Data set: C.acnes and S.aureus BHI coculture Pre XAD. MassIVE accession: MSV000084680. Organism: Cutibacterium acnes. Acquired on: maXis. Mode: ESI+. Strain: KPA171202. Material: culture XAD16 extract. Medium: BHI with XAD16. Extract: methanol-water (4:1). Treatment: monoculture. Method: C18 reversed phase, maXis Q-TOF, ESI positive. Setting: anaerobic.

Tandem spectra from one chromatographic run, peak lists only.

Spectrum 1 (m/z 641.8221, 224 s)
[217.117, 41]; [235.119, 7]; [269.107, 21]; [314.170, 100]; [315.173, 15];
[363.177, 9]; [380.170, 6]; [397.167, 14]; [573.317, 9]; [641.821, 6]

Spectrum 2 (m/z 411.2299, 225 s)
[116.071, 7]; [136.075, 8]; [171.148, 7]; [185.164, 23]; [203.103, 24];
[213.123, 100]; [214.126, 7]; [227.114, 32]; [244.139, 16]; [357.224, 10]

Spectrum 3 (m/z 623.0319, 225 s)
[393.969, 20]; [413.976, 15]; [415.972, 12]; [455.988, 20]; [475.993, 18];
[477.989, 36]; [540.006, 99]; [541.008, 12]; [558.015, 34]; [623.031, 100]

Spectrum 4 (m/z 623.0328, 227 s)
[331.954, 11]; [393.971, 22]; [413.976, 12]; [415.972, 12]; [455.988, 16];
[475.996, 19]; [477.989, 35]; [540.006, 92]; [558.017, 30]; [623.031, 100]

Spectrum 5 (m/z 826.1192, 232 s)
[146.060, 3]; [188.070, 35]; [189.074, 4]; [205.097, 10]; [540.008, 2];
[622.029, 100]; [623.032, 13]

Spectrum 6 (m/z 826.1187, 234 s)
[146.061, 3]; [188.070, 44]; [189.075, 6]; [205.096, 12]; [206.101, 2];
[540.004, 2]; [622.029, 100]; [623.032, 13]; [624.036, 2]

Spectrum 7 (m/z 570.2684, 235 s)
[120.081, 16]; [136.075, 12]; [171.077, 33]; [177.101, 24]; [213.095, 17];
[215.138, 20]; [230.113, 100]; [231.113, 11]; [243.134, 16]; [272.123, 15]

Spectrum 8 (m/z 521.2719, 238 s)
[129.101, 9]; [136.075, 100]; [137.078, 9]; [185.165, 55]; [213.159, 10];
[227.113, 26]; [239.103, 29]; [244.138, 19]; [423.188, 17]; [456.292, 23]

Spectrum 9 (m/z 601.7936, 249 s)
[155.082, 6]; [171.075, 15]; [203.103, 91]; [204.105, 9]; [244.129, 13];
[260.125, 19]; [373.172, 100]; [374.174, 17]; [547.260, 8]; [599.329, 14]

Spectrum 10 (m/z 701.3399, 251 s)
[120.080, 11]; [195.113, 13]; [212.137, 18]; [226.117, 21]; [285.101, 12];
[323.170, 20]; [331.160, 38]; [428.212, 100]; [429.217, 22]; [542.264, 15]

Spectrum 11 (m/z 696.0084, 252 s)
[212.140, 19]; [226.118, 20]; [269.106, 29]; [323.171, 30]; [331.160, 39];
[397.166, 19]; [428.213, 100]; [429.215, 24]; [485.238, 17]; [542.263, 20]

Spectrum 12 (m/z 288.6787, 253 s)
[110.072, 82]; [116.071, 32]; [138.067, 5]; [178.134, 38]; [183.149, 6];
[206.128, 8]; [223.155, 100]; [224.158, 14]; [251.150, 64]; [252.153, 10]

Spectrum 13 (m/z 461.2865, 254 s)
[110.072, 64]; [120.081, 7]; [178.134, 32]; [183.148, 8]; [206.128, 7];
[211.142, 8]; [223.154, 100]; [224.158, 11]; [251.148, 55]; [252.150, 7]

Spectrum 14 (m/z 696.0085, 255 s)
[195.112, 18]; [212.139, 19]; [226.118, 26]; [269.106, 18]; [323.172, 28];
[331.162, 40]; [397.164, 17]; [428.213, 100]; [429.215, 21]; [542.264, 20]

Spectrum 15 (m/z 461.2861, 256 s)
[110.071, 62]; [178.133, 34]; [183.149, 10]; [206.127, 8]; [211.146, 5];
[223.155, 100]; [224.158, 13]; [251.149, 58]; [252.152, 9]; [330.192, 6]

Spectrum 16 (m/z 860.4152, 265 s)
[171.076, 12]; [188.103, 7]; [203.102, 26]; [284.160, 9]; [373.171, 100];
[374.175, 17]; [460.254, 9]; [488.249, 11]; [656.324, 23]; [860.411, 12]

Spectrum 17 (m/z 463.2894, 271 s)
[118.085, 18]; [129.102, 27]; [183.148, 12]; [197.127, 13]; [198.126, 15];
[226.118, 100]; [227.121, 13]; [231.169, 16]; [339.203, 45]; [453.283, 21]

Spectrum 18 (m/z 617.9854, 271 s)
[173.092, 47]; [185.092, 31]; [244.129, 52]; [280.166, 18]; [298.176, 100];
[320.161, 45]; [341.182, 80]; [417.249, 34]; [445.245, 96]; [446.247, 22]

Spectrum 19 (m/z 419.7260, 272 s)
[155.081, 41]; [183.149, 38]; [213.086, 25]; [217.133, 35]; [230.113, 100];
[245.128, 24]; [252.134, 27]; [337.223, 49]; [365.216, 19]; [399.202, 18]

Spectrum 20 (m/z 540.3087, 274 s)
[155.118, 9]; [183.112, 9]; [200.139, 67]; [201.141, 7]; [215.139, 100];
[216.142, 10]; [228.134, 13]; [308.196, 11]; [409.244, 10]; [537.302, 11]

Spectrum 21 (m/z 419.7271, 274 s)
[155.081, 41]; [183.149, 42]; [213.087, 27]; [217.134, 37]; [230.113, 100];
[245.128, 21]; [252.134, 22]; [337.224, 51]; [365.219, 18]; [399.202, 19]

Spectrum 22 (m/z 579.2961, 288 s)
[155.081, 7]; [183.148, 8]; [185.164, 11]; [212.103, 11]; [217.133, 6];
[229.154, 100]; [230.158, 13]; [287.134, 9]; [320.160, 19]; [534.219, 6]

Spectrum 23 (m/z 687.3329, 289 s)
[212.102, 17]; [217.082, 18]; [229.154, 100]; [230.157, 13]; [288.119, 10];
[343.197, 4]; [440.249, 29]; [441.251, 7]; [534.219, 12]; [647.303, 7]

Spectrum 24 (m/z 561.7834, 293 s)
[136.075, 97]; [217.133, 87]; [229.154, 14]; [230.113, 68]; [235.144, 100];
[236.148, 15]; [245.127, 30]; [263.138, 26]; [337.223, 20]; [430.717, 26]

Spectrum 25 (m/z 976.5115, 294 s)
[213.123, 8]; [245.127, 9]; [316.184, 10]; [337.223, 10]; [365.218, 12];
[470.260, 100]; [471.264, 24]; [714.379, 28]; [715.383, 11]; [976.512, 20]

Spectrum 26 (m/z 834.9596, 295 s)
[136.075, 28]; [181.097, 22]; [229.154, 71]; [292.128, 81]; [421.171, 65];
[617.290, 15]; [624.876, 27]; [625.377, 22]; [730.373, 21]; [834.957, 100]

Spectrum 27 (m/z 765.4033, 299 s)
[230.113, 88]; [231.114, 9]; [244.129, 100]; [245.130, 18]; [337.222, 11];
[365.217, 17]; [529.295, 8]; [594.323, 16]; [609.338, 14]; [656.325, 12]

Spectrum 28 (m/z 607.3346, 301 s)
[136.075, 7]; [183.149, 8]; [185.164, 11]; [213.087, 11]; [213.159, 14];
[230.113, 100]; [231.116, 13]; [337.223, 21]; [365.218, 17]; [594.323, 7]

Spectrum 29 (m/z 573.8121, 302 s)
[171.149, 36]; [199.144, 18]; [227.103, 7]; [344.180, 12]; [425.209, 9];
[426.216, 30]; [426.718, 15]; [474.743, 100]; [475.244, 50]; [475.746, 19]

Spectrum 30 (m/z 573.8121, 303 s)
[171.148, 56]; [199.144, 32]; [217.133, 11]; [227.102, 14]; [344.181, 17];
[426.216, 31]; [426.718, 14]; [474.743, 100]; [475.245, 49]; [475.747, 19]

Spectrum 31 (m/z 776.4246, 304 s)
[230.113, 12]; [245.113, 100]; [246.116, 12]; [331.160, 10]; [583.323, 28];
[584.325, 10]; [626.350, 9]; [707.406, 14]; [725.418, 31]; [726.422, 13]

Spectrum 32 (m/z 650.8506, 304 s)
[173.128, 11]; [201.123, 26]; [213.087, 9]; [230.113, 100]; [231.116, 11];
[300.191, 20]; [337.223, 20]; [365.217, 18]; [594.323, 10]; [609.340, 10]

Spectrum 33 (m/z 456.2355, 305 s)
[136.075, 100]; [137.078, 8]; [211.144, 24]; [217.134, 13]; [229.152, 8];
[235.144, 54]; [245.128, 64]; [246.131, 13]; [383.228, 10]; [405.210, 10]

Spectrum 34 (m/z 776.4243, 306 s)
[230.112, 15]; [245.113, 100]; [246.115, 12]; [331.160, 10]; [395.266, 9];
[583.323, 26]; [626.350, 9]; [707.409, 12]; [725.415, 24]; [726.424, 9]

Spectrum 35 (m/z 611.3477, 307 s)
[169.133, 6]; [197.128, 14]; [245.113, 100]; [246.116, 11]; [296.196, 17];
[342.180, 10]; [395.265, 8]; [455.265, 9]; [583.323, 18]; [584.325, 6]

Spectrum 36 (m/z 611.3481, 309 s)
[169.134, 8]; [197.128, 15]; [245.113, 100]; [246.116, 13]; [296.196, 20];
[342.181, 11]; [395.265, 9]; [455.264, 10]; [583.323, 17]; [584.327, 7]

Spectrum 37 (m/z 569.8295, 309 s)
[171.149, 40]; [185.164, 30]; [199.108, 44]; [213.160, 31]; [227.103, 62];
[245.113, 100]; [342.179, 54]; [358.197, 40]; [455.266, 47]; [472.289, 30]

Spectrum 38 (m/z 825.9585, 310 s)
[227.102, 20]; [230.114, 14]; [331.161, 13]; [344.180, 100]; [345.184, 16];
[583.322, 33]; [626.350, 18]; [707.407, 24]; [725.418, 63]; [726.420, 24]

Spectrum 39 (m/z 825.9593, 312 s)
[227.102, 17]; [230.113, 14]; [331.159, 12]; [344.181, 100]; [345.184, 17];
[583.324, 35]; [626.349, 14]; [707.407, 20]; [725.418, 58]; [726.420, 20]

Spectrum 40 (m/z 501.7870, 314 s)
[136.075, 27]; [155.082, 19]; [185.165, 47]; [213.159, 25]; [217.134, 33];
[229.155, 100]; [245.129, 29]; [286.176, 25]; [383.230, 31]; [399.204, 11]

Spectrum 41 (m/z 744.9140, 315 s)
[169.133, 38]; [197.128, 13]; [229.155, 100]; [230.157, 13]; [338.135, 32];
[409.208, 38]; [437.202, 65]; [438.205, 17]; [550.287, 22]; [686.398, 11]

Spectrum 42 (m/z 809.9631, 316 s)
[200.139, 3]; [228.133, 2]; [263.139, 16]; [264.143, 3]; [360.192, 100];
[361.195, 22]; [362.199, 2]; [459.260, 4]; [638.347, 4]

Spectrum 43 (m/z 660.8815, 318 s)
[197.129, 24]; [199.107, 23]; [227.102, 45]; [245.113, 50]; [296.196, 32];
[342.180, 22]; [344.180, 100]; [345.183, 17]; [455.265, 22]; [583.323, 41]

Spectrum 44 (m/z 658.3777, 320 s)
[211.143, 8]; [245.113, 100]; [246.116, 11]; [342.181, 21]; [344.181, 9];
[427.270, 7]; [455.263, 19]; [472.291, 9]; [583.322, 34]; [584.325, 12]

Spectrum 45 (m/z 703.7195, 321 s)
[200.138, 95]; [201.141, 16]; [228.134, 28]; [229.153, 25]; [245.113, 100];
[246.117, 12]; [344.181, 14]; [455.267, 14]; [583.322, 20]; [638.348, 20]

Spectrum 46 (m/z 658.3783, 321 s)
[197.128, 7]; [211.144, 8]; [245.114, 100]; [246.117, 11]; [342.181, 19];
[455.266, 20]; [472.291, 8]; [486.268, 7]; [583.324, 30]; [584.327, 11]

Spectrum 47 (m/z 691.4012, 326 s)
[199.107, 25]; [211.144, 16]; [227.103, 57]; [342.180, 29]; [344.181, 100];
[345.184, 18]; [455.265, 27]; [472.292, 16]; [583.322, 86]; [584.326, 36]

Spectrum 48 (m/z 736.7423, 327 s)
[200.139, 100]; [201.140, 13]; [227.103, 26]; [228.134, 54]; [245.116, 17];
[344.181, 64]; [345.186, 14]; [474.740, 16]; [583.322, 35]; [638.347, 18]

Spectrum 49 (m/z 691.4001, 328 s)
[199.107, 26]; [215.139, 25]; [227.102, 58]; [342.181, 31]; [344.182, 100];
[345.184, 20]; [455.265, 32]; [478.265, 17]; [583.323, 79]; [584.327, 32]

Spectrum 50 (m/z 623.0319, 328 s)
[393.971, 20]; [413.975, 15]; [415.972, 13]; [455.987, 17]; [475.992, 19];
[477.988, 35]; [540.005, 94]; [541.010, 11]; [558.016, 33]; [623.032, 100]

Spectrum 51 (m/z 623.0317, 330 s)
[393.971, 19]; [413.976, 13]; [415.972, 14]; [455.987, 19]; [475.993, 20];
[477.989, 37]; [540.006, 96]; [541.008, 12]; [558.016, 34]; [623.031, 100]

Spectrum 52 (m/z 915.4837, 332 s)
[204.087, 23]; [245.113, 88]; [274.091, 37]; [383.228, 100]; [384.231, 19];
[583.324, 18]; [627.348, 36]; [628.351, 16]; [827.427, 15]; [915.493, 26]

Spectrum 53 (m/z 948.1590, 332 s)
[204.086, 35]; [229.152, 16]; [274.091, 56]; [292.102, 18]; [344.181, 100];
[345.184, 21]; [383.229, 43]; [583.323, 31]; [627.344, 19]; [926.496, 17]

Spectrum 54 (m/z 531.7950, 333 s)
[183.114, 19]; [215.138, 100]; [216.140, 16]; [229.155, 22]; [275.173, 6];
[294.180, 8]; [308.194, 10]; [391.236, 8]; [409.242, 13]; [426.265, 7]

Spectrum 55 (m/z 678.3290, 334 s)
[167.082, 6]; [199.070, 20]; [212.103, 18]; [229.154, 100]; [230.158, 15];
[270.108, 11]; [440.250, 21]; [534.217, 23]; [647.302, 12]; [648.305, 6]

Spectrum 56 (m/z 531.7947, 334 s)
[183.112, 23]; [183.149, 11]; [211.146, 8]; [215.138, 100]; [216.143, 13];
[229.154, 24]; [308.198, 10]; [316.186, 8]; [391.236, 8]; [409.248, 7]

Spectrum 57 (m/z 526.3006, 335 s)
[120.083, 6]; [183.149, 8]; [201.122, 5]; [229.154, 100]; [230.156, 15];
[245.111, 7]; [264.131, 5]; [267.134, 16]; [366.200, 13]; [522.305, 13]

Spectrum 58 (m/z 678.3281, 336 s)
[167.080, 11]; [199.071, 21]; [212.102, 21]; [229.155, 100]; [230.157, 12];
[244.129, 10]; [270.109, 11]; [440.250, 21]; [534.221, 24]; [647.305, 10]

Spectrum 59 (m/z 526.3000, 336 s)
[171.089, 19]; [215.139, 46]; [217.134, 14]; [227.153, 29]; [229.155, 100];
[245.110, 15]; [267.133, 13]; [312.171, 23]; [395.230, 30]; [413.220, 15]

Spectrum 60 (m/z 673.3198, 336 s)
[136.075, 3]; [147.076, 15]; [199.105, 3]; [227.102, 10]; [229.154, 9];
[244.129, 100]; [245.131, 11]; [267.132, 22]; [268.140, 4]; [341.181, 3]

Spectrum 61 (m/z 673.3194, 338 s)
[147.076, 17]; [183.148, 10]; [227.102, 16]; [229.154, 17]; [230.115, 9];
[244.129, 100]; [245.132, 18]; [267.133, 36]; [341.184, 11]; [542.271, 6]

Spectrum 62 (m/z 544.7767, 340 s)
[116.071, 94]; [136.075, 24]; [211.107, 100]; [229.154, 26]; [233.128, 39];
[325.151, 58]; [342.176, 38]; [436.179, 23]; [453.209, 59]; [454.215, 20]

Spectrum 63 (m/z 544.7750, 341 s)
[116.070, 95]; [211.109, 100]; [226.118, 32]; [229.154, 32]; [233.129, 69];
[261.122, 35]; [325.152, 66]; [342.177, 54]; [453.210, 95]; [454.213, 22]

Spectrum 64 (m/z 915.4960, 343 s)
[217.135, 15]; [229.155, 36]; [245.113, 21]; [286.176, 14]; [289.153, 40];
[344.181, 12]; [383.228, 100]; [384.231, 25]; [386.211, 13]; [627.351, 20]

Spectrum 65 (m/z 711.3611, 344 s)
[212.140, 11]; [278.148, 11]; [296.161, 10]; [323.171, 20]; [331.161, 23];
[391.232, 10]; [428.213, 100]; [429.216, 22]; [673.332, 14]; [698.385, 15]

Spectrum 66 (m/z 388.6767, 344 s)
[136.075, 59]; [185.092, 15]; [197.128, 100]; [203.102, 80]; [204.103, 11];
[225.124, 53]; [229.097, 8]; [340.149, 87]; [341.156, 12]; [366.162, 8]

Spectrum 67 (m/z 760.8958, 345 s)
[205.118, 54]; [212.140, 20]; [226.120, 27]; [229.155, 26]; [323.172, 35];
[430.231, 25]; [527.281, 100]; [528.287, 24]; [673.345, 25]; [698.389, 36]

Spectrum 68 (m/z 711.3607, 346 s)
[212.140, 11]; [226.119, 11]; [278.150, 12]; [323.171, 21]; [331.161, 27];
[428.214, 100]; [429.218, 25]; [599.319, 14]; [673.338, 21]; [698.390, 17]

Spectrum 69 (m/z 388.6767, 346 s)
[130.062, 7]; [136.075, 59]; [184.075, 14]; [185.090, 7]; [197.129, 100];
[198.133, 7]; [203.103, 83]; [225.123, 44]; [229.095, 21]; [340.151, 29]

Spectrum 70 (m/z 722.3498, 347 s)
[183.147, 31]; [212.138, 31]; [229.154, 59]; [244.129, 37]; [245.128, 39];
[353.141, 47]; [428.215, 100]; [429.214, 50]; [450.194, 64]; [720.328, 39]

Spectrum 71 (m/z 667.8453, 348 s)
[147.075, 9]; [244.129, 59]; [245.131, 10]; [278.150, 12]; [296.160, 9];
[341.182, 100]; [342.182, 20]; [391.235, 6]; [526.272, 8]; [599.316, 11]

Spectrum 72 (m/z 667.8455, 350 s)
[244.129, 57]; [245.128, 7]; [278.149, 8]; [296.160, 7]; [341.182, 100];
[342.184, 16]; [395.230, 7]; [419.230, 6]; [599.315, 8]; [617.331, 6]

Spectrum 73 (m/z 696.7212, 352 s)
[201.123, 12]; [230.114, 6]; [245.113, 100]; [246.118, 14]; [342.181, 11];
[455.259, 11]; [472.285, 6]; [583.321, 25]; [584.322, 11]; [638.348, 12]

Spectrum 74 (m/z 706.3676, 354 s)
[230.113, 100]; [231.117, 12]; [337.223, 19]; [365.218, 24]; [383.228, 22];
[411.223, 38]; [412.224, 9]; [574.286, 9]; [594.325, 15]; [609.338, 16]

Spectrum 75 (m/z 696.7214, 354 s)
[201.125, 19]; [229.155, 14]; [245.113, 100]; [246.115, 16]; [342.179, 19];
[455.263, 9]; [583.323, 32]; [584.327, 13]; [620.340, 7]; [638.350, 17]

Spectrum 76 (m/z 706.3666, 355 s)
[230.113, 100]; [231.116, 10]; [337.222, 22]; [365.217, 26]; [383.228, 24];
[411.223, 34]; [412.227, 9]; [574.285, 9]; [594.323, 15]; [609.338, 12]

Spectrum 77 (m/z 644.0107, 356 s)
[183.150, 14]; [230.117, 15]; [245.135, 12]; [348.155, 16]; [349.146, 23];
[389.181, 19]; [435.184, 14]; [462.230, 24]; [532.238, 100]; [533.242, 13]

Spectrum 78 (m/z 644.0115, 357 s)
[116.068, 12]; [229.152, 35]; [349.145, 26]; [389.179, 13]; [417.180, 18];
[435.188, 28]; [462.231, 34]; [532.234, 100]; [533.235, 19]; [644.009, 18]

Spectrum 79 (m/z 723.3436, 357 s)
[183.150, 8]; [212.102, 13]; [229.154, 100]; [230.157, 9]; [244.127, 8];
[289.104, 16]; [360.139, 13]; [439.294, 11]; [440.249, 20]; [534.220, 12]

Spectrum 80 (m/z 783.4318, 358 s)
[200.138, 14]; [227.104, 26]; [229.156, 25]; [230.114, 12]; [242.148, 11];
[244.128, 16]; [344.183, 100]; [345.186, 11]; [472.284, 10]; [583.326, 39]

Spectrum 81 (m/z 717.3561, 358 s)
[183.147, 15]; [212.105, 25]; [229.154, 100]; [230.113, 31]; [245.115, 16];
[247.090, 19]; [275.083, 31]; [346.124, 20]; [439.290, 21]; [440.248, 50]

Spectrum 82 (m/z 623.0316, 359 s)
[393.970, 21]; [413.978, 13]; [415.972, 15]; [455.986, 20]; [475.994, 17];
[477.988, 32]; [540.005, 100]; [541.009, 11]; [558.016, 33]; [623.031, 98]

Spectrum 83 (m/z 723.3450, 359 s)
[212.099, 26]; [229.153, 100]; [230.115, 13]; [230.157, 15]; [244.128, 38];
[289.102, 11]; [344.182, 12]; [360.138, 19]; [440.241, 20]; [534.215, 17]

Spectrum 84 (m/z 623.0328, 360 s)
[393.970, 20]; [413.977, 13]; [415.973, 16]; [455.987, 18]; [475.995, 18];
[477.989, 39]; [540.006, 96]; [541.009, 14]; [558.016, 33]; [623.032, 100]

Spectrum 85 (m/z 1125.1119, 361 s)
[245.113, 100]; [373.174, 13]; [583.318, 34]; [584.332, 13]; [594.327, 21];
[769.358, 13]; [827.430, 38]; [828.425, 18]; [829.440, 15]; [926.487, 15]

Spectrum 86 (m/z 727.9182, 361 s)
[147.077, 8]; [169.135, 14]; [197.127, 10]; [227.101, 11]; [229.152, 13];
[244.128, 100]; [245.132, 14]; [338.134, 12]; [437.204, 17]; [440.252, 15]

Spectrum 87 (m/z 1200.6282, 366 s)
[229.153, 16]; [383.228, 100]; [384.229, 24]; [399.203, 11]; [411.223, 20];
[574.285, 19]; [627.349, 67]; [628.352, 30]; [790.415, 12]; [791.413, 10]

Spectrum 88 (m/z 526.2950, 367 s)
[197.164, 37]; [217.132, 11]; [225.161, 21]; [227.102, 9]; [229.156, 11];
[245.114, 100]; [246.117, 16]; [342.183, 31]; [427.269, 15]; [455.266, 21]

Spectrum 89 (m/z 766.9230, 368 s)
[227.104, 29]; [344.182, 100]; [381.215, 30]; [409.208, 87]; [410.214, 20];
[508.277, 96]; [509.278, 28]; [583.324, 58]; [584.326, 24]; [607.344, 36]

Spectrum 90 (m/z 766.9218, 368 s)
[227.101, 26]; [344.182, 100]; [345.184, 22]; [381.215, 34]; [409.209, 73];
[480.282, 22]; [508.277, 87]; [509.278, 32]; [583.326, 60]; [607.344, 31]

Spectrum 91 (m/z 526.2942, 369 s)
[120.080, 15]; [159.096, 13]; [167.118, 13]; [197.164, 27]; [245.115, 100];
[246.118, 12]; [342.183, 39]; [410.166, 14]; [455.269, 26]; [523.259, 25]

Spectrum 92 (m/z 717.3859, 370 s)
[169.134, 17]; [245.113, 100]; [246.116, 13]; [310.141, 12]; [381.213, 23];
[409.206, 47]; [410.213, 16]; [508.278, 48]; [583.325, 39]; [584.322, 13]

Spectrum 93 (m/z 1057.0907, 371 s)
[245.113, 100]; [246.114, 13]; [254.150, 7]; [355.159, 7]; [373.173, 9];
[583.324, 27]; [584.328, 12]; [827.423, 24]; [828.436, 12]; [1032.626, 7]

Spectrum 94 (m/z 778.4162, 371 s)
[227.105, 14]; [229.158, 17]; [245.115, 100]; [246.113, 17]; [344.185, 34];
[372.184, 12]; [409.209, 23]; [437.205, 14]; [455.264, 14]; [508.276, 28]

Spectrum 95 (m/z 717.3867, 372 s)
[169.136, 12]; [245.113, 100]; [246.117, 15]; [381.213, 20]; [409.208, 44];
[455.264, 14]; [508.276, 35]; [509.280, 13]; [583.323, 42]; [584.324, 13]

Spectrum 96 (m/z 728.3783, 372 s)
[200.138, 27]; [229.154, 61]; [245.113, 100]; [246.118, 22]; [296.196, 24];
[344.176, 23]; [381.213, 30]; [409.205, 85]; [508.278, 71]; [583.328, 22]

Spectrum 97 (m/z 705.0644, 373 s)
[229.152, 17]; [244.130, 84]; [245.113, 100]; [254.150, 21]; [340.152, 21];
[411.188, 20]; [440.251, 27]; [455.264, 20]; [583.323, 29]; [644.015, 17]

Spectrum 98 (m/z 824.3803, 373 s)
[212.103, 18]; [229.154, 100]; [376.148, 14]; [440.251, 50]; [441.251, 15];
[473.163, 14]; [491.175, 52]; [492.179, 16]; [534.219, 23]; [562.213, 34]

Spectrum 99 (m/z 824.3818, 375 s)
[212.103, 18]; [229.154, 100]; [288.118, 13]; [376.151, 19]; [440.249, 62];
[473.168, 21]; [491.178, 56]; [492.181, 16]; [534.219, 27]; [562.216, 35]

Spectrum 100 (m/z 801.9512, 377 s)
[229.155, 11]; [245.118, 11]; [263.139, 23]; [308.199, 5]; [360.192, 100];
[361.194, 19]; [409.241, 5]; [452.180, 5]; [620.344, 5]; [638.352, 7]

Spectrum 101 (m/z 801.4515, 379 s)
[229.154, 27]; [230.114, 13]; [245.113, 15]; [263.140, 13]; [344.184, 11];
[360.191, 100]; [361.196, 27]; [362.197, 11]; [375.138, 13]; [638.344, 10]

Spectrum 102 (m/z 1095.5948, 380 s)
[227.102, 12]; [344.182, 100]; [345.185, 13]; [409.242, 13]; [537.299, 14];
[638.351, 13]; [926.486, 17]; [927.502, 16]; [948.479, 16]; [991.034, 14]

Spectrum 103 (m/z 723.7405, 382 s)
[199.107, 27]; [227.102, 60]; [229.155, 24]; [244.129, 32]; [342.186, 28];
[344.180, 100]; [345.179, 25]; [583.322, 88]; [584.324, 49]; [638.352, 27]

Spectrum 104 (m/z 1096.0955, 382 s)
[227.104, 16]; [245.113, 16]; [344.179, 100]; [345.181, 26]; [583.325, 16];
[638.358, 14]; [926.500, 18]; [927.494, 13]; [948.491, 11]; [1033.618, 12]

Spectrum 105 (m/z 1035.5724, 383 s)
[245.112, 100]; [246.114, 12]; [373.173, 13]; [409.242, 9]; [583.322, 32];
[638.351, 13]; [827.430, 28]; [828.433, 16]; [848.450, 14]; [1032.607, 10]

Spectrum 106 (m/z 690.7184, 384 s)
[183.112, 13]; [212.100, 11]; [229.153, 34]; [245.114, 100]; [246.118, 14];
[342.188, 15]; [440.252, 12]; [455.267, 18]; [583.320, 45]; [638.355, 11]

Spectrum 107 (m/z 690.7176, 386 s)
[227.102, 11]; [229.154, 34]; [245.113, 100]; [246.115, 14]; [342.180, 19];
[440.252, 12]; [455.265, 12]; [456.270, 12]; [583.321, 35]; [584.326, 15]

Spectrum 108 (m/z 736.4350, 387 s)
[133.085, 5]; [177.115, 5]; [183.150, 4]; [229.152, 6]; [244.129, 7];
[245.129, 3]; [307.125, 14]; [406.195, 100]; [407.197, 18]; [408.195, 5]

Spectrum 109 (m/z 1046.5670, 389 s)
[229.154, 11]; [245.114, 100]; [283.103, 9]; [581.306, 10]; [583.323, 18];
[619.345, 11]; [620.332, 9]; [638.356, 12]; [827.429, 10]; [828.422, 16]

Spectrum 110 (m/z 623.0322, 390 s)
[331.954, 12]; [393.971, 22]; [413.976, 14]; [415.974, 15]; [455.987, 20];
[475.994, 24]; [477.990, 40]; [540.006, 100]; [558.016, 34]; [623.032, 98]

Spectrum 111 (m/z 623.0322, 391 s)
[273.134, 14]; [393.971, 21]; [413.978, 13]; [455.987, 19]; [475.993, 26];
[477.990, 39]; [540.006, 96]; [541.008, 13]; [558.017, 32]; [623.032, 100]

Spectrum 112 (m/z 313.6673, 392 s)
[116.071, 21]; [132.099, 4]; [178.061, 8]; [205.077, 5]; [206.056, 33];
[207.057, 8]; [267.153, 3]; [273.134, 100]; [274.136, 11]; [301.128, 21]

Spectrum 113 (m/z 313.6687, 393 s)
[116.071, 11]; [178.059, 7]; [183.147, 5]; [205.073, 5]; [206.055, 39];
[273.134, 100]; [274.138, 15]; [275.137, 4]; [301.128, 20]; [302.132, 6]

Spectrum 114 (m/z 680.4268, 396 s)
[133.085, 100]; [177.111, 65]; [191.126, 14]; [211.149, 13]; [221.140, 18];
[229.153, 20]; [230.117, 16]; [244.126, 14]; [245.116, 14]; [622.022, 26]

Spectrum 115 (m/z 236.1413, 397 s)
[109.082, 6]; [122.094, 5]; [136.051, 49]; [137.054, 13]; [138.051, 19];
[142.122, 100]; [143.124, 9]; [208.121, 6]; [210.071, 6]; [220.077, 7]

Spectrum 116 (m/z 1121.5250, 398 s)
[365.222, 7]; [366.221, 5]; [583.332, 6]; [594.327, 6]; [595.332, 8];
[596.327, 5]; [926.494, 7]; [1104.516, 10]; [1105.516, 9]; [1121.531, 100]

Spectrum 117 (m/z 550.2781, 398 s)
[133.084, 21]; [155.081, 24]; [183.149, 35]; [213.088, 11]; [230.113, 100];
[252.133, 18]; [337.221, 52]; [338.230, 10]; [359.160, 28]; [365.220, 19]

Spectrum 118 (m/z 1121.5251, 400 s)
[245.111, 8]; [344.175, 7]; [360.191, 7]; [365.219, 4]; [454.260, 4];
[594.321, 7]; [655.226, 4]; [781.462, 5]; [1104.517, 9]; [1121.527, 100]
